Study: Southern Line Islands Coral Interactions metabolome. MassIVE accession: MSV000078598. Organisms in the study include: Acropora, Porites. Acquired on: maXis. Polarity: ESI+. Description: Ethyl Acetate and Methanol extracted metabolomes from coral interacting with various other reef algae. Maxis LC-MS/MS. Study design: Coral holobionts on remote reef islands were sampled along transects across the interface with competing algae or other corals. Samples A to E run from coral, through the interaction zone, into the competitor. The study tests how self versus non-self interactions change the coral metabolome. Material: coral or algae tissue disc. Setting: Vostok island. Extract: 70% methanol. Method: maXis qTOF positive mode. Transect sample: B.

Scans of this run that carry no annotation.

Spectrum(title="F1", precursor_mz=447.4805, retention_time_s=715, peakList=[(108.0080, 3411), (123.1301, 2444), (133.0406, 2120), (159.0235, 3688), (161.1191, 2028), (163.1444, 2397), (165.2151, 2167), (176.2172, 2628), (179.0638, 2120), (189.0638, 3642), (193.1539, 2167), (223.2514, 2491), (235.2298, 2120), (243.1627, 2120), (279.3248, 2444), (302.2311, 2028), (303.2493, 3136), (309.2650, 2075), (333.2569, 2028), (333.2983, 3089), (335.3714, 2028), (341.3430, 2213), (357.3468, 2213), (359.4457, 2120), (361.4132, 3320), (378.4265, 2213), (388.4510, 2351), (400.4885, 2259), (406.4257, 2213), (417.4422, 2444), (427.4036, 2075), (432.4221, 4196), (445.4312, 7008), (445.4663, 9823), (445.5054, 10000), (445.5438, 7516)])

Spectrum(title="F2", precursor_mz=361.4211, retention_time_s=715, peakList=[(91.0161, 3860), (94.1153, 2106), (108.0101, 3274), (123.0930, 2515), (149.1177, 2047), (153.1897, 2047), (159.0264, 10000), (160.0295, 2047), (162.1642, 1871), (164.1320, 3274), (165.1179, 2339), (168.1136, 3157), (180.1441, 2164), (185.1854, 2047), (189.0572, 2280), (190.1041, 2749), (191.1374, 2339), (193.1599, 2164), (221.2365, 1989), (227.0409, 1813), (229.9419, 1989), (233.1919, 2222), (245.0598, 3215), (253.2092, 1754), (275.3041, 2339), (291.2359, 2164), (295.2303, 2456), (299.2935, 2164), (302.2934, 1813), (303.2944, 2106), (318.2555, 2164), (345.3484, 2397), (347.2672, 2690), (359.3558, 2106), (359.4042, 1989), (361.4248, 4502)])

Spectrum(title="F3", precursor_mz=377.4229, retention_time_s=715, peakList=[(106.1071, 6714), (107.0524, 6562), (107.0894, 7159), (108.0080, 6562), (127.0822, 5668), (141.1076, 5668), (161.1595, 5966), (179.1730, 5966), (181.1517, 6562), (189.1996, 6861), (193.1538, 5966), (194.1044, 6117), (207.1850, 5819), (219.1837, 5223), (223.2187, 6117), (231.1478, 5223), (234.1778, 5668), (236.2261, 5223), (251.7859, 6117), (255.2658, 6714), (259.1891, 7012), (262.2553, 7012), (263.2693, 5369), (291.3205, 6264), (292.2907, 8205), (293.2874, 5223), (319.3118, 5369), (319.3857, 5966), (320.3219, 5223), (321.2652, 5819), (329.3044, 5223), (329.3333, 5369), (359.3284, 6264), (359.3589, 8352), (361.3502, 5668), (375.3911, 10000)])

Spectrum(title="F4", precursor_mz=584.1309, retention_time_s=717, peakList=[(226.2250, 3802), (227.0384, 8924), (233.1631, 4213), (243.0183, 7354), (244.0254, 3388), (274.2759, 4297), (279.1996, 3553), (291.3012, 4213), (311.0503, 3802), (311.1310, 3717), (311.1732, 3470), (337.2886, 3388), (379.0457, 5122), (381.3948, 5286), (419.4169, 4626), (448.0779, 5536), (449.4153, 3717), (451.4222, 4958), (492.4121, 4380), (493.7710, 3884), (502.5831, 3553), (517.6218, 3553), (526.7945, 3802), (545.7461, 3884), (545.7721, 3635), (546.5104, 3388), (546.7664, 3717), (580.8618, 4297), (581.7888, 3635), (581.8671, 10000), (584.1258, 5371)])

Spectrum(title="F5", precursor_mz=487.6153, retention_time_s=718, peakList=[(91.0087, 4038), (159.0193, 4864), (165.1441, 3945), (172.0208, 4495), (185.0505, 3671), (189.0549, 3761), (193.1558, 3853), (217.1698, 3853), (227.0394, 6147), (249.1973, 4495), (250.1993, 4864), (259.2239, 7065), (264.2699, 3761), (305.3279, 4130), (344.3929, 3579), (347.3729, 3671), (354.2736, 3671), (375.3135, 4038), (375.4061, 3671), (377.4528, 3671), (379.3384, 4038), (389.4809, 4130), (401.4765, 4310), (403.3349, 4222), (403.3851, 4222), (403.4092, 5782), (407.0089, 3671), (415.4772, 3671), (421.3564, 3671), (429.4179, 6696), (432.5181, 4038), (447.3930, 4222), (485.4326, 3853), (485.4892, 5229), (485.5228, 6147), (485.5745, 10000)])

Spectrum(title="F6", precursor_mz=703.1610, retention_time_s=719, peakList=[(135.1047, 540), (138.1384, 505), (159.0245, 1011), (178.0063, 564), (196.2160, 611), (227.0362, 10000), (235.2198, 846), (237.1574, 599), (295.0453, 811), (306.3068, 564), (309.2365, 529), (361.4058, 529), (363.0651, 3608), (369.3346, 505), (375.3994, 505), (389.3759, 564), (407.3609, 576), (419.4435, 552), (424.3946, 705), (431.0773, 2151), (432.0847, 505), (497.1515, 552), (522.7848, 776), (522.8204, 635), (523.7961, 975), (535.6644, 540), (562.5233, 505), (565.6007, 517), (566.6711, 564), (631.7966, 540), (663.7758, 670), (686.5887, 576), (688.8751, 576), (700.2687, 576), (700.8820, 799)])

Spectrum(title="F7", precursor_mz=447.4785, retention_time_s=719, peakList=[(107.0127, 3367), (107.1282, 3021), (108.0074, 2079), (138.1174, 2425), (159.0219, 4506), (176.0201, 2376), (177.2290, 2129), (179.1367, 2376), (199.2048, 2178), (215.2037, 2079), (249.2594, 2328), (249.2877, 2328), (261.3022, 2178), (262.0008, 2674), (263.1942, 2376), (263.2603, 2278), (265.2163, 2425), (265.2844, 2376), (291.2658, 2575), (305.3148, 2029), (310.2805, 3564), (317.3323, 2129), (327.3092, 2079), (331.3041, 2029), (331.3911, 2029), (347.2922, 2772), (349.2460, 2079), (359.4264, 4357), (363.3860, 2228), (379.3637, 2475), (387.4576, 2079), (389.4474, 3863), (399.3823, 2129), (411.2090, 2129), (445.4460, 7527), (445.5027, 10000)])

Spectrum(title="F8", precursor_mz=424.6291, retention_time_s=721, peakList=[(111.0462, 8270), (123.0862, 9422), (138.1803, 7114), (139.0896, 9227), (145.1640, 6924), (157.0955, 9422), (159.0211, 6924), (160.2043, 7114), (161.1192, 9038), (164.1407, 7692), (165.1573, 8076), (169.1511, 7881), (179.1341, 6535), (188.9789, 7308), (193.1553, 6535), (197.1874, 7692), (226.0866, 6535), (233.2141, 7692), (239.2069, 8654), (251.2217, 7497), (267.2209, 6924), (281.9097, 8654), (295.2652, 7308), (297.2900, 7881), (306.3358, 7114), (324.2675, 7114), (363.3696, 7308), (363.4006, 8076), (365.3802, 6535), (367.3537, 8843), (382.3712, 7497), (383.3448, 10000), (404.4461, 8460), (422.4368, 9038)])

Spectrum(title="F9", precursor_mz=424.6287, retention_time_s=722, peakList=[(109.1399, 5674), (121.1063, 4866), (133.1524, 5811), (155.0695, 5269), (159.0984, 4595), (162.1254, 6890), (165.1170, 5405), (171.0703, 5269), (179.1748, 10000), (194.2032, 5405), (197.1770, 5947), (207.2040, 6484), (207.9525, 6353), (223.1819, 6216), (233.2059, 5811), (235.2366, 4595), (252.1827, 6216), (253.2396, 5137), (267.2350, 5542), (287.2598, 6890), (293.2587, 6353), (309.2914, 5674), (309.3159, 4595), (320.3417, 4729), (323.3519, 5947), (325.3379, 4729), (335.3114, 4460), (337.3300, 5137), (345.3023, 4729), (345.3467, 4595), (346.3795, 4866), (357.3451, 4866), (369.4144, 5137), (379.2498, 6079), (423.0342, 5269)])

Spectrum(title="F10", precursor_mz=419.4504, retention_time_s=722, peakList=[(100.9886, 1081), (107.1260, 1058), (112.0937, 1014), (122.1094, 946), (167.1309, 969), (177.1635, 946), (179.1428, 1261), (192.1974, 1104), (193.1589, 1216), (200.1705, 1194), (207.2212, 1081), (217.1599, 991), (221.2249, 1126), (223.1759, 901), (253.1952, 969), (261.2428, 901), (264.2567, 969), (279.2668, 1014), (294.2514, 946), (295.2664, 1014), (306.2953, 1058), (331.3586, 1126), (333.3333, 901), (336.2889, 923), (343.3706, 1081), (349.3112, 1081), (351.2083, 923), (351.3240, 923), (354.4124, 923), (357.3827, 969), (359.3987, 2095), (374.4469, 1104), (402.4668, 991), (417.4230, 1599), (417.4662, 1487), (419.4445, 10000)])

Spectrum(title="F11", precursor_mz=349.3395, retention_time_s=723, peakList=[(105.1084, 4784), (121.1128, 6813), (137.1439, 4495), (151.1388, 5363), (165.1579, 2610), (175.1083, 5945), (177.1582, 3480), (184.1810, 6235), (192.1808, 5073), (195.1725, 4495), (213.1890, 7828), (218.2759, 3335), (221.2001, 5363), (227.2323, 5799), (247.1506, 4784), (249.2077, 4931), (254.2859, 5220), (254.3082, 2029), (259.2007, 10000), (261.2524, 4205), (266.2630, 5799), (273.2721, 6377), (274.1810, 6088), (275.2004, 4784), (279.2336, 4784), (290.2973, 7685), (291.1967, 4784), (291.2341, 5073), (291.2720, 5220), (307.2714, 4784), (319.2631, 4348), (333.2952, 4784), (347.2803, 5945), (347.3441, 6671), (347.7552, 1885), (347.8295, 5220)])

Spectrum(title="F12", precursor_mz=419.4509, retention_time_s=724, peakList=[(107.1251, 2455), (110.1453, 2699), (111.0790, 2576), (132.0050, 2638), (143.0936, 2885), (151.1689, 2823), (153.1158, 3312), (169.1138, 2576), (173.1208, 2885), (179.2155, 3865), (187.1651, 3374), (193.1568, 3006), (199.1699, 2638), (213.1082, 2944), (217.0167, 2517), (235.2199, 2576), (249.2841, 2699), (251.2231, 3497), (255.1885, 2638), (263.1802, 2638), (277.2086, 2761), (291.3430, 2761), (307.2855, 2517), (308.1025, 2944), (335.3114, 2517), (335.3660, 3006), (358.3766, 3006), (361.3054, 2761), (361.3690, 5831), (362.4084, 3803), (373.4382, 3253), (383.3773, 2761), (401.4708, 3435), (402.4882, 3559), (417.4007, 10000), (417.4586, 7854)])

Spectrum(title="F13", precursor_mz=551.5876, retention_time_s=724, peakList=[(110.1495, 3558), (115.1198, 2953), (135.0340, 4698), (147.0589, 3020), (228.0857, 3558), (233.1700, 3088), (237.3004, 3558), (266.2503, 3020), (301.0164, 2953), (309.2881, 3154), (311.2093, 3288), (318.3285, 3088), (321.3471, 3558), (333.2407, 3020), (333.2915, 3088), (347.3544, 3088), (351.3052, 3622), (368.3094, 3020), (419.3857, 3020), (423.3940, 3892), (433.3760, 2953), (465.7055, 4294), (481.4354, 4229), (485.4379, 3423), (492.7419, 10000), (506.7607, 4027), (549.5391, 3892), (549.5900, 6712), (549.7827, 3825)])

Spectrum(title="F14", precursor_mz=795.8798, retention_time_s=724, peakList=[(136.1628, 3953), (139.1262, 3207), (193.1559, 4253), (207.2189, 2835), (217.0079, 2910), (227.0370, 10000), (245.2023, 2983), (279.2774, 3730), (289.2844, 3953), (305.3347, 3357), (317.1718, 2910), (325.1907, 3357), (331.2343, 3133), (361.3785, 3507), (371.3179, 4627), (375.3947, 2983), (394.3199, 3207), (449.4168, 4850), (465.3926, 3058), (489.0670, 2983), (496.7651, 3580), (504.8542, 3133), (522.3833, 3433), (522.8023, 5447), (533.4644, 3357), (554.8264, 2910), (565.7048, 2910), (587.8220, 3433), (608.5991, 2910), (655.2244, 3207), (685.2181, 3433), (746.6427, 2910), (752.0042, 3730), (783.5890, 3580), (793.8253, 2983), (794.0074, 3804)])

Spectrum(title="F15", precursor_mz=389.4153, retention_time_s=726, peakList=[(123.1228, 10000), (123.1405, 5946), (139.1318, 6351), (149.0822, 6351), (161.0390, 5132), (163.0966, 5269), (179.1310, 5405), (189.0851, 7971), (193.1548, 4864), (207.1767, 5000), (215.1799, 5674), (219.1897, 7025), (221.9359, 5000), (223.2158, 5537), (227.0385, 5000), (235.2053, 6215), (241.9288, 4864), (251.2068, 5537), (261.2437, 5000), (275.2342, 5000), (289.2554, 6215), (289.2915, 5537), (311.9299, 5674), (321.3296, 5000), (323.2770, 7702), (329.3597, 5269), (331.3143, 5269), (331.3413, 6484), (331.3684, 5132), (340.8986, 5946), (354.3712, 6756), (375.3908, 5405), (386.2197, 4864), (387.3692, 9727), (387.4078, 5000), (387.4342, 6079)])

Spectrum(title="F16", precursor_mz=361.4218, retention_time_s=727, peakList=[(108.9297, 2847), (110.1463, 3066), (111.1198, 2117), (123.1295, 2993), (149.1503, 2408), (156.1935, 2993), (159.0231, 10000), (160.1839, 2627), (165.1468, 2993), (179.1763, 2993), (179.2046, 2627), (181.1507, 2993), (185.1643, 3284), (187.1686, 3577), (189.2302, 3796), (191.1407, 3430), (205.1504, 3284), (207.1853, 3577), (227.0338, 3213), (227.1164, 2920), (235.2206, 2920), (237.2029, 2993), (247.2205, 2773), (249.2432, 2627), (273.2556, 2554), (289.3152, 3940), (294.1769, 2554), (295.2225, 2263), (303.2674, 2408), (305.2654, 2482), (314.2438, 2554), (342.2834, 3577), (342.3792, 3650), (347.8481, 2043), (359.3545, 2773), (359.4023, 3723)])

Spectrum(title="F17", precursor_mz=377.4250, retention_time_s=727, peakList=[(108.0041, 4536), (108.0362, 3608), (111.0443, 4741), (121.1081, 5054), (122.0804, 4021), (139.1694, 5054), (153.0970, 4741), (155.1207, 3608), (165.1493, 4846), (166.1510, 5669), (166.1920, 3401), (173.0850, 4331), (175.0045, 4949), (176.1783, 3608), (195.1322, 3918), (199.1847, 4741), (207.2106, 4949), (211.1723, 4331), (219.1750, 4124), (222.0960, 3711), (227.0325, 5156), (233.9371, 3608), (235.1809, 4741), (237.2060, 3711), (249.2754, 4434), (273.2663, 5566), (275.2556, 3813), (277.2820, 4846), (280.2530, 5361), (300.0230, 4331), (301.2896, 3711), (319.2741, 4124), (319.3239, 5054), (375.3318, 4741), (375.3805, 10000), (375.4274, 4846)])

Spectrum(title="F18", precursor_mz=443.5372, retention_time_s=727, peakList=[(98.1306, 7260), (100.0924, 6612), (121.1125, 8388), (122.1068, 7582), (123.1604, 8711), (128.0590, 7260), (137.1480, 6612), (140.1408, 8227), (165.1493, 7744), (173.1217, 7260), (175.1103, 8711), (182.1593, 7260), (193.1548, 8066), (197.0610, 7095), (209.1697, 10000), (221.1972, 6773), (221.2714, 9516), (227.0414, 6773), (239.2151, 7260), (240.0223, 7421), (241.1430, 6612), (241.2389, 7095), (246.2794, 6934), (261.2372, 7260), (273.2116, 7260), (289.2509, 8388), (329.3932, 6934), (341.3120, 8549), (344.3931, 6934), (353.2854, 7905), (357.2923, 8066), (360.3614, 7260), (377.4066, 6773), (427.4465, 7421), (441.5087, 6773), (441.9243, 8711)])

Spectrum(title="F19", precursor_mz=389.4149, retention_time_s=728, peakList=[(122.1393, 7032), (136.1028, 7191), (139.1641, 6563), (143.0225, 5939), (149.0768, 6094), (150.0822, 5783), (163.1671, 6408), (169.1139, 7502), (179.0584, 7343), (184.1817, 7812), (189.0597, 7191), (189.1801, 6718), (191.0986, 6249), (193.1225, 6094), (235.2105, 6563), (261.2523, 6094), (273.1435, 6249), (273.2652, 6249), (276.2246, 7971), (301.2469, 6408), (301.3126, 7191), (305.2886, 7191), (315.2913, 7032), (331.2694, 5939), (331.3150, 8440), (332.3136, 7812), (335.3018, 7032), (341.3290, 6874), (343.3508, 6874), (344.3511, 6249), (349.2736, 6408), (353.2840, 6718), (361.3695, 6874), (372.3395, 6249), (373.3506, 7502), (387.3933, 10000)])

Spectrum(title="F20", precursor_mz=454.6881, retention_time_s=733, peakList=[(117.0861, 2954), (123.1303, 2878), (155.1741, 3788), (181.1616, 3865), (193.1596, 2878), (206.1631, 2651), (263.2260, 2878), (266.1957, 3788), (269.3028, 2651), (291.2384, 3181), (292.3231, 2954), (299.1794, 3029), (317.1976, 2954), (320.0293, 3029), (321.3018, 3257), (354.2488, 2651), (361.3156, 3181), (387.1373, 2651), (387.3304, 2651), (389.2747, 2651), (389.3886, 3257), (389.4200, 3106), (393.4131, 3409), (395.3302, 2651), (399.4131, 3106), (407.4007, 2878), (436.6627, 5150), (437.6607, 5606), (437.6971, 3029), (452.5301, 3106), (452.6600, 10000)])

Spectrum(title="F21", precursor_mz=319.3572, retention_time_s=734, peakList=[(107.0521, 7003), (121.1529, 6570), (150.1532, 3001), (171.1113, 4570), (183.9105, 5572), (193.1614, 10000), (235.2934, 6286), (253.2184, 3572), (261.2697, 5430), (263.2379, 5572), (273.2604, 5000), (277.2961, 5284), (301.2705, 5856), (317.3019, 4286), (317.3332, 8139)])

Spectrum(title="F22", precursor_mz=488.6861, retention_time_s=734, peakList=[(71.9426, 4376), (105.1161, 4376), (122.1431, 4553), (133.1556, 3930), (135.1036, 5180), (148.1719, 3930), (149.1979, 5180), (159.0348, 10000), (161.1351, 3840), (191.1472, 5090), (191.2435, 4020), (235.1957, 4376), (263.3103, 4733), (321.3176, 4107), (351.2826, 4020), (353.3637, 5270), (357.2545, 4197), (359.4249, 3930), (361.3922, 7500), (391.4801, 4020), (429.4421, 3840), (430.4470, 5000), (431.4725, 4197), (445.4446, 3930), (451.4749, 4107), (469.5357, 3840), (486.5727, 6343), (486.7189, 7500)])

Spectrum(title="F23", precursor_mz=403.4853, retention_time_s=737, peakList=[(132.1684, 2678), (137.0898, 2186), (159.1806, 1968), (166.1180, 2515), (176.1761, 2405), (177.1125, 2515), (191.0642, 2622), (193.1526, 1913), (203.1064, 1913), (205.1939, 2458), (223.0770, 2952), (263.2264, 2458), (265.2399, 2295), (268.2404, 2458), (287.2790, 2405), (317.3352, 1858), (319.3509, 2131), (330.1689, 1968), (333.3048, 2131), (334.3486, 3169), (335.2773, 1858), (336.3716, 2186), (341.3842, 3496), (343.2955, 2568), (343.3455, 2405), (345.3493, 4043), (346.3671, 2021), (347.3914, 4810), (355.3710, 2788), (358.3415, 1913), (375.3666, 1913), (387.3696, 3389), (401.3119, 1913), (401.3818, 1858), (401.4402, 3225), (403.4808, 10000)])

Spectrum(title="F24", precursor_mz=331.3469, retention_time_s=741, peakList=[(110.1431, 4001), (114.1309, 1667), (122.1497, 4890), (190.2106, 5223), (191.1672, 5665), (198.1709, 5444), (199.9513, 2999), (216.2664, 4001), (217.1601, 10000), (227.7579, 3333), (231.1831, 4001), (245.2487, 4666), (273.2564, 5110), (329.3240, 3333)])

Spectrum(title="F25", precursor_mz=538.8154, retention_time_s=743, peakList=[(122.1452, 3022), (123.1614, 2617), (129.1367, 2384), (159.0261, 4534), (173.1100, 3140), (177.1548, 3140), (205.2091, 2441), (215.2166, 4478), (217.1306, 2673), (221.2029, 2500), (237.2324, 5000), (253.2014, 2559), (277.2378, 2732), (295.2659, 2559), (309.2979, 3489), (319.2589, 2791), (323.3369, 2441), (333.3186, 3662), (381.4302, 2673), (403.2664, 2441), (440.3893, 2559), (445.4496, 2673), (451.4857, 2384), (458.4911, 2441), (477.5315, 2673), (480.5069, 2791), (492.7326, 3489), (495.4554, 3489), (536.5202, 2617), (536.7883, 10000)])

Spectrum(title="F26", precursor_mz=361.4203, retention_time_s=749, peakList=[(103.9969, 2598), (108.1252, 3857), (118.0890, 2678), (123.0876, 2678), (137.0923, 3779), (144.1086, 3938), (146.1540, 4016), (149.1604, 2284), (153.1837, 3071), (159.0235, 10000), (179.2117, 3071), (181.0615, 3386), (181.1943, 2678), (227.0416, 4016), (229.0356, 2047), (234.1730, 3464), (235.1518, 2520), (251.1874, 2913), (251.2190, 2284), (261.2711, 3857), (265.2078, 3542), (273.2978, 4253), (275.2724, 2756), (289.2530, 3464), (301.2858, 3071), (303.2717, 3464), (303.3095, 2441), (305.3304, 2047), (306.3120, 3308), (308.2869, 2598), (317.2809, 2756), (327.2859, 2441), (333.2981, 2598), (345.3311, 3149), (359.3945, 2834), (361.4157, 5117)])

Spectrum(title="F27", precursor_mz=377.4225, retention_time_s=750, peakList=[(109.1438, 4211), (123.0876, 2983), (127.0229, 3333), (165.1243, 4736), (173.0885, 3684), (176.0284, 3948), (177.1605, 3245), (181.1702, 3948), (182.1386, 2983), (183.1393, 3071), (191.1773, 2896), (193.1585, 4124), (207.2121, 3333), (209.1967, 3333), (220.1999, 4124), (227.2227, 4385), (233.1294, 4211), (237.1982, 3948), (249.2008, 2896), (263.2277, 6489), (264.2896, 3684), (275.2757, 4036), (281.2088, 3333), (289.3241, 3772), (303.2904, 3508), (311.2822, 3684), (316.3775, 3071), (319.3869, 3333), (321.3250, 3772), (339.2659, 3596), (359.3299, 3684), (359.4167, 3071), (360.4060, 3157), (361.3703, 3948), (375.3592, 10000), (375.3880, 5879)])

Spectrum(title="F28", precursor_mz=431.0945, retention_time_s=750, peakList=[(99.0899, 1226), (115.1261, 1057), (120.1300, 1015), (123.1286, 930), (125.1489, 909), (136.1677, 909), (137.1544, 909), (159.0298, 10000), (164.1532, 930), (211.1735, 1163), (219.2294, 952), (227.0451, 2515), (238.0977, 1268), (241.2779, 1121), (247.2257, 888), (249.2108, 952), (275.2767, 1818), (279.3072, 952), (282.2924, 952), (294.1052, 1015), (299.3236, 930), (313.3099, 930), (321.9264, 1015), (333.3109, 952), (335.3563, 1606), (343.3903, 1184), (345.4205, 1438), (361.0813, 1395), (363.3619, 930), (363.3952, 994), (371.4596, 1036), (376.3538, 1501), (415.4561, 909), (429.4094, 1543), (429.4451, 1797), (429.5064, 1332)])

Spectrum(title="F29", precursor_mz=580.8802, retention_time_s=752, peakList=[(133.0423, 1711), (173.1554, 2015), (177.0246, 1711), (227.0485, 5249), (243.0315, 4412), (244.0500, 2891), (244.2650, 1674), (245.0901, 2244), (267.3044, 1711), (311.2827, 1863), (335.3874, 1674), (363.8046, 2015), (393.4562, 2129), (492.7733, 10000), (493.7682, 3384), (509.6519, 1863), (510.7834, 2546), (511.5726, 2661), (520.8118, 2206), (524.7751, 2053), (526.7842, 1749), (555.1149, 1749), (556.1941, 1749), (562.8634, 2661), (578.5626, 2281), (578.6158, 1674), (578.8419, 3081), (579.1086, 1825)])

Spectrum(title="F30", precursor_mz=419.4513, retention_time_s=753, peakList=[(107.1020, 2562), (111.0497, 2110), (147.0483, 2261), (152.1364, 1909), (159.0359, 2713), (175.1618, 2612), (178.2072, 2060), (193.1770, 1959), (207.1917, 2411), (217.1751, 2562), (218.1930, 2060), (219.1231, 1909), (222.2487, 2160), (223.1934, 3516), (235.2592, 2311), (237.1773, 1959), (250.2619, 2110), (277.2685, 1909), (278.3145, 1959), (281.3011, 1959), (283.1772, 1909), (289.3140, 2110), (293.2668, 2060), (335.3793, 1959), (349.4056, 2311), (350.3587, 2411), (361.3221, 2261), (361.3937, 1959), (361.4302, 2060), (371.3538, 2060), (371.4075, 2060), (399.4615, 2060), (401.4891, 3767), (403.3927, 2562), (417.3829, 3416), (417.4836, 10000)])

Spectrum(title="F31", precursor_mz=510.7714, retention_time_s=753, peakList=[(139.1767, 534), (163.0141, 508), (172.1897, 521), (175.0204, 638), (175.0512, 586), (191.0663, 534), (198.1329, 547), (215.2218, 508), (219.2440, 534), (227.0539, 781), (245.2552, 586), (265.2548, 612), (271.0961, 534), (286.1696, 508), (307.1902, 560), (329.3431, 573), (342.9319, 534), (351.3095, 599), (423.4384, 560), (425.5228, 651), (428.8954, 651), (442.4981, 534), (443.4785, 521), (443.5120, 664), (463.4118, 508), (464.7310, 1094), (492.7763, 989), (507.5583, 898), (508.5682, 1654), (508.8170, 10000)])

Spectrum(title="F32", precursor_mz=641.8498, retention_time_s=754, peakList=[(124.1405, 4939), (140.1694, 5540), (144.1398, 4939), (153.1718, 6262), (164.1597, 6023), (179.1482, 9756), (207.0599, 5300), (223.2261, 5661), (227.0581, 8790), (251.2327, 5300), (269.2639, 5178), (277.3092, 7346), (288.3185, 6745), (299.1496, 5661), (312.0692, 5540), (319.3016, 4939), (353.0639, 5661), (354.3717, 5178), (363.0918, 9278), (363.4029, 7829), (368.9985, 5057), (389.3968, 5178), (441.3892, 4939), (453.1170, 5300), (474.4810, 4939), (509.4290, 5057), (511.5338, 5057), (522.8506, 5178), (538.2048, 5901), (557.5490, 5300), (571.7051, 5779), (594.8951, 5178), (607.6586, 5057), (639.6135, 5057), (639.7066, 8551), (639.8669, 10000)])

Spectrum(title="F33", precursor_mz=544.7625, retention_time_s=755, peakList=[(123.0886, 4408), (137.1159, 10000), (147.1801, 4515), (175.0155, 4515), (203.1241, 4408), (205.1347, 9461), (205.2031, 5054), (221.2149, 4515), (229.0515, 4408), (231.0320, 5162), (233.2702, 4408), (235.2390, 4946), (239.1530, 4515), (287.2480, 5269), (317.3550, 4731), (341.2898, 4515), (373.4048, 4838), (383.3388, 4946), (391.4352, 5269), (411.3791, 4946), (419.4605, 4838), (429.5079, 4731), (443.4637, 4408), (445.4529, 4838), (447.4470, 4408), (473.5466, 5589), (484.4637, 5269), (487.4607, 4623), (499.4876, 4623), (501.5450, 5589), (506.5725, 4515), (541.6498, 8492), (542.5229, 4623), (542.6991, 5482)])

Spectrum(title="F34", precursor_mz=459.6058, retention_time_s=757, peakList=[(121.1475, 5903), (123.0897, 6387), (125.1409, 5542), (137.1575, 4819), (149.1651, 5664), (151.1677, 5664), (191.0808, 5781), (194.1638, 4819), (195.1774, 4939), (215.9260, 4819), (223.1871, 5420), (233.2052, 5420), (249.2854, 4700), (257.1753, 5664), (285.0904, 4939), (300.2801, 5061), (310.3170, 5303), (324.1782, 5664), (329.3811, 4700), (329.7750, 4939), (331.3927, 5420), (345.3419, 5303), (346.0043, 7232), (346.0895, 4939), (349.3766, 6025), (371.3822, 5061), (374.4418, 5303), (390.4551, 4819), (394.4535, 4939), (399.4443, 8794), (402.4554, 5664), (403.4076, 4939), (416.4917, 4939), (417.4875, 5664), (457.4970, 6870), (457.5245, 10000)])

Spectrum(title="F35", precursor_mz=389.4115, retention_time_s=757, peakList=[(86.0344, 5844), (109.0994, 4936), (111.1190, 5194), (125.0689, 4936), (135.1224, 5325), (179.0500, 5714), (179.1385, 5194), (187.9068, 5194), (188.0214, 5586), (189.0559, 5194), (189.1530, 5714), (193.1585, 5064), (195.1707, 5586), (203.1762, 6106), (206.2005, 5714), (209.1636, 5844), (211.1777, 6364), (229.1967, 7272), (241.9327, 5975), (260.8866, 5456), (265.8189, 4936), (278.9184, 5325), (283.2648, 5456), (288.9261, 5194), (303.3546, 8700), (317.2468, 6106), (319.2993, 5586), (331.3689, 5844), (333.2993, 5586), (333.3279, 5844), (340.8896, 6756), (345.3809, 5194), (364.8078, 4936), (366.3567, 6106), (387.3879, 10000), (387.4491, 9484)])

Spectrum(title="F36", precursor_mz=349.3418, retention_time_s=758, peakList=[(109.9033, 6413), (116.1259, 10000), (121.1446, 5471), (122.1214, 7356), (133.1236, 7736), (134.1521, 7543), (135.1291, 9807), (137.1100, 7543), (150.1504, 7543), (151.9926, 4339), (159.0241, 9807), (195.1818, 8865), (219.1835, 7168), (233.1764, 7543), (233.2494, 4904), (236.2258, 7356), (237.1873, 8298), (238.7379, 2263), (254.2550, 5846), (261.3111, 6793), (273.2103, 5659), (275.2606, 4526), (286.2527, 6601), (289.2849, 943), (292.2751, 6981), (305.2934, 9053), (307.2232, 3584), (307.3034, 5659), (311.2168, 943), (331.2784, 6793), (341.1690, 3207), (346.0800, 6226), (347.2980, 5284), (347.3058, 6981), (347.3502, 6981), (347.3957, 3961)])

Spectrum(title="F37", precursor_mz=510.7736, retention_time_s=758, peakList=[(98.9835, 950), (100.0836, 990), (123.0890, 1515), (153.1087, 828), (163.2079, 1071), (201.1527, 848), (203.1762, 889), (208.1716, 930), (233.2402, 848), (237.2333, 828), (254.2169, 828), (308.9246, 909), (318.9188, 1111), (327.2980, 909), (329.3683, 848), (336.3624, 869), (339.2745, 1050), (339.3039, 848), (339.3405, 970), (377.2990, 970), (408.3281, 1071), (421.4311, 970), (425.5190, 1030), (444.5318, 848), (445.5008, 930), (447.4744, 869), (464.6926, 1152), (492.5206, 889), (507.5251, 1495), (507.8170, 950), (508.5286, 5415), (508.7762, 10000)])

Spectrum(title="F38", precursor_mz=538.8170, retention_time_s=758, peakList=[(109.1430, 3354), (125.1446, 2671), (133.0363, 2920), (135.0481, 3726), (192.1460, 2981), (217.2752, 2610), (227.0424, 2732), (244.2685, 3167), (317.2184, 3354), (359.3878, 2732), (367.3583, 3167), (375.3529, 3230), (389.4543, 2610), (419.3253, 2856), (424.4029, 3044), (425.3779, 3044), (453.5284, 2920), (476.5378, 2610), (492.7383, 6831), (493.7433, 3044), (497.4605, 4783), (504.4839, 2856), (506.5112, 2795), (535.7726, 4224), (536.5179, 2856), (536.8184, 10000), (536.8820, 3105)])

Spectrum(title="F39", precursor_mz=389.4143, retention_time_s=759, peakList=[(107.1277, 650), (123.0928, 1498), (123.1275, 614), (189.0566, 956), (189.1551, 614), (202.0833, 884), (203.1884, 794), (213.9313, 632), (223.2093, 704), (225.1763, 812), (233.2462, 614), (235.1855, 758), (237.2087, 686), (239.9419, 776), (247.2654, 776), (252.2406, 668), (263.2585, 758), (263.2940, 758), (279.2791, 722), (285.2842, 758), (292.2417, 848), (301.3009, 956), (319.3217, 704), (321.3380, 686), (330.2913, 686), (331.3188, 794), (333.4096, 740), (335.0727, 794), (342.9042, 686), (346.4036, 794), (359.3517, 830), (371.3625, 686), (387.2950, 722), (387.3502, 1011), (387.4243, 686), (389.4122, 10000)])

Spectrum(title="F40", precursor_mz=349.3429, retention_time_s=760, peakList=[(96.0553, 4700), (123.1275, 3501), (125.0721, 2900), (147.0629, 3999), (149.1923, 3501), (161.1891, 5200), (166.1444, 2900), (172.1030, 3201), (179.2177, 2900), (191.1451, 3999), (207.2188, 4900), (211.1889, 4600), (217.1340, 3701), (235.2217, 3799), (237.2072, 4600), (237.2424, 4399), (239.1348, 4600), (239.2456, 5200), (285.2203, 4800), (291.2696, 3101), (292.2831, 3899), (293.3044, 6899), (294.2630, 3799), (303.2874, 3000), (303.3151, 3701), (305.3326, 3501), (324.1308, 3899), (331.3231, 2300), (347.3376, 4700), (347.3506, 3401), (347.3608, 10000), (347.3972, 3000)])
